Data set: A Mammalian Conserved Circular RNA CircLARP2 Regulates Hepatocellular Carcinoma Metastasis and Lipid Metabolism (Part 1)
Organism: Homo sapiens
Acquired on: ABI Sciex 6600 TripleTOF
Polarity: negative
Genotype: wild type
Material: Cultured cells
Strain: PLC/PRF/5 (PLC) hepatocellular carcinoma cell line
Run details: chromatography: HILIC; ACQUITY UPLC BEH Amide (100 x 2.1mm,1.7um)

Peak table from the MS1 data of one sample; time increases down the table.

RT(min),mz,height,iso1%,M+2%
12.94,783.6082,1.2e5,-,-
12.96,1120.7765,1.1e6,69,26
12.96,848.6541,4.8e5,-,-
12.96,915.6351,3.4e5,-,-
12.96,833.6124,1.9e5,-,-
12.96,837.6152,1.3e5,-,-
12.96,1129.6276,1.3e5,57,-
12.96,824.5783,1.3e5,-,-
12.97,1234.7695,1.1e6,66,27
12.97,1198.8085,9.6e5,86,25
12.97,1061.6423,3.9e5,60,-
12.97,810.5658,2.7e5,-,-
12.97,1156.7552,2.5e5,57,47
12.97,1302.7577,2.3e5,90,-
12.97,1152.8062,1.6e5,77,-
12.97,788.5845,1.4e5,-,-
12.97,1586.2692,1.2e5,-,-
12.97,872.5707,1.1e5,-,-
12.97,1545.9312,1.0e5,-,-
12.99,918.6641,9.1e5,51,-
12.99,824.6659,2.6e5,51,-
12.99,1266.7958,2.5e5,49,-
12.99,248.9612,2.5e5,-,-
12.99,1189.7706,2.3e5,75,-
12.99,908.6796,1.7e5,-,-
12.99,1500.9284,1.5e5,-,-
13.01,678.6072,1.1e6,48,16
13.01,746.5722,5.7e5,59,19
13.01,743.6116,2.1e5,-,-
13.01,882.6634,2.1e5,-,-
13.01,908.5647,1.7e5,-,-
13.01,316.9487,1.3e5,-,-
13.01,902.5471,1.2e5,-,-
13.01,686.5888,1.1e5,-,-
13.03,696.6175,1.1e6,45,17
13.03,732.5790,9.3e5,45,11
13.03,972.7387,8.8e5,70,22
13.03,840.5770,6.6e5,47,-
13.03,708.6174,4.9e5,49,26
13.03,866.5918,4.7e5,55,-
